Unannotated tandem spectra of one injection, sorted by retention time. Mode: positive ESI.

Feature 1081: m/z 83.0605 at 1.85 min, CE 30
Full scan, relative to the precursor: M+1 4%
>30%: m/z 83.0605
<5%: m/z 56.0499

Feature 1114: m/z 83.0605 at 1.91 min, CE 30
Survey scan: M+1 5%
>30%: m/z 83.0605
<5%: m/z 56.0499

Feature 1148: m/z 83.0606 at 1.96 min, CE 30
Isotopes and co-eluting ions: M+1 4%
>30%: m/z 83.0605
<5%: m/z 56.0499

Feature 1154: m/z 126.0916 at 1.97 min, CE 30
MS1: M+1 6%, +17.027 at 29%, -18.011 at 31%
>30%: m/z 98.0603, 126.0917

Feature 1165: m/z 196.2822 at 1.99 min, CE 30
>30%: m/z 81.0701, 84.0445, 95.0857

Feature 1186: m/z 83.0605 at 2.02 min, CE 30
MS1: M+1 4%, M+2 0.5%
>30%: m/z 83.0605
<5%: m/z 56.0499

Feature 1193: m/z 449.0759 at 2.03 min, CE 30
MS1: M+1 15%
>30%: m/z 163.0393
5-30%: m/z 242.9956

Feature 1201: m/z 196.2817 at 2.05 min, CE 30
>30%: m/z 81.0701, 84.0446, 95.0857

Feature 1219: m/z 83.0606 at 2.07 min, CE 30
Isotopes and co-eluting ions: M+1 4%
>30%: m/z 83.0605
<5%: m/z 56.0499

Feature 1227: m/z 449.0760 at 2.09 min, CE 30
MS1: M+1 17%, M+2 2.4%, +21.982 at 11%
>30%: m/z 163.0394
5-30%: m/z 242.9963
<5%: m/z 145.0286

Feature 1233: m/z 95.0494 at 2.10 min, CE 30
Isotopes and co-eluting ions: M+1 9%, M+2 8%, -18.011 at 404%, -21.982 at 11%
>30%: m/z 95.0495
5-30%: m/z 67.0546

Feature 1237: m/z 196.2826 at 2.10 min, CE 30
>30%: m/z 81.0701, 84.0446, 95.0857

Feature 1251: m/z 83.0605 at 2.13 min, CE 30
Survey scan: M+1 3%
>30%: m/z 83.0605
<5%: m/z 56.0499

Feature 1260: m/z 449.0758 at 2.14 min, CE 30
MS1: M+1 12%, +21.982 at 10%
>30%: m/z 163.0393
5-30%: m/z 242.9958

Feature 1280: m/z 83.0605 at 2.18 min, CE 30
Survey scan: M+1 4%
>30%: m/z 83.0605
<5%: m/z 56.0498

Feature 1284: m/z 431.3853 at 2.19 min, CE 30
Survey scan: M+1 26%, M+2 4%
>30%: m/z 70.0651, 81.0700, 95.0854, 163.1481, 197.1482, 197.1691, 304.1748

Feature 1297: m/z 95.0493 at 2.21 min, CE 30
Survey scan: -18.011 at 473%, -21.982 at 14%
>30%: m/z 67.0545, 95.0494

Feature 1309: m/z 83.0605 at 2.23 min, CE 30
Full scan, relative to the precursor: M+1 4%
>30%: m/z 83.0605
<5%: m/z 56.0499

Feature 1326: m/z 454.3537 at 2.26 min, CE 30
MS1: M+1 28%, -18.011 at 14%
>30%: m/z 89.2169, 162.6864, 226.7204, 454.3547

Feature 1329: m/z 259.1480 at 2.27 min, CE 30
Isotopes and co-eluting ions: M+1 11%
>30%: m/z 53.4666, 60.4721, 60.6348, 65.5955, 79.6609, 80.8787, 106.8244, 107.2271, 118.6066, 155.5734

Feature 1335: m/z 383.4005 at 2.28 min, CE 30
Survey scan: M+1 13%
>30%: m/z 81.0704, 149.0171, 188.0712, 334.0697

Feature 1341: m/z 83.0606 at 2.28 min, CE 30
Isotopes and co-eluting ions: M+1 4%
>30%: m/z 83.0605
<5%: m/z 56.0499

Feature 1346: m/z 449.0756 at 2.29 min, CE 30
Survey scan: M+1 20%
>30%: m/z 163.0393
5-30%: m/z 242.9964
<5%: m/z 145.0287

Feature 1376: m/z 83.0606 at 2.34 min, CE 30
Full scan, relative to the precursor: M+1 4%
>30%: m/z 83.0605
<5%: m/z 56.0499

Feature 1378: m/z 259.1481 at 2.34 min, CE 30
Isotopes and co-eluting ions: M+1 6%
>30%: m/z 77.3320, 80.4158, 114.0915, 142.1238

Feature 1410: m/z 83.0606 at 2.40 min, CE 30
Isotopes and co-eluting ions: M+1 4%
>30%: m/z 83.0605
<5%: m/z 56.0499

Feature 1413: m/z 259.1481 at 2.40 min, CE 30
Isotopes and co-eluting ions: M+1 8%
>30%: m/z 53.2143, 66.6325, 74.5394, 77.2089, 142.1236, 153.3188, 161.5326, 225.6351

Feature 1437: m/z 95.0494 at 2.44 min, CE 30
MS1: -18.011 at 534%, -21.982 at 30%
>30%: m/z 67.0544, 95.0493

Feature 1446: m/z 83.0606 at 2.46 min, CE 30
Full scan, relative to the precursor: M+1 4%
>30%: m/z 83.0606
<5%: m/z 56.0499

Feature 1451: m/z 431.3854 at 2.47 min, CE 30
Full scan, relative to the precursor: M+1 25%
>30%: m/z 67.0548, 70.0653, 75.0608, 79.9210, 81.0701, 83.0856, 93.0147, 93.9272, 95.0857, 173.1330, 175.1494, 226.1772, 290.7402

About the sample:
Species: Homo sapiens
Instrument: Thermo Q Exactive Plus Orbitrap
Method: HILIC, positive mode
Material: jejunum lumen supernatant
Time: time point 9
Sample: factor: Time point 9
Data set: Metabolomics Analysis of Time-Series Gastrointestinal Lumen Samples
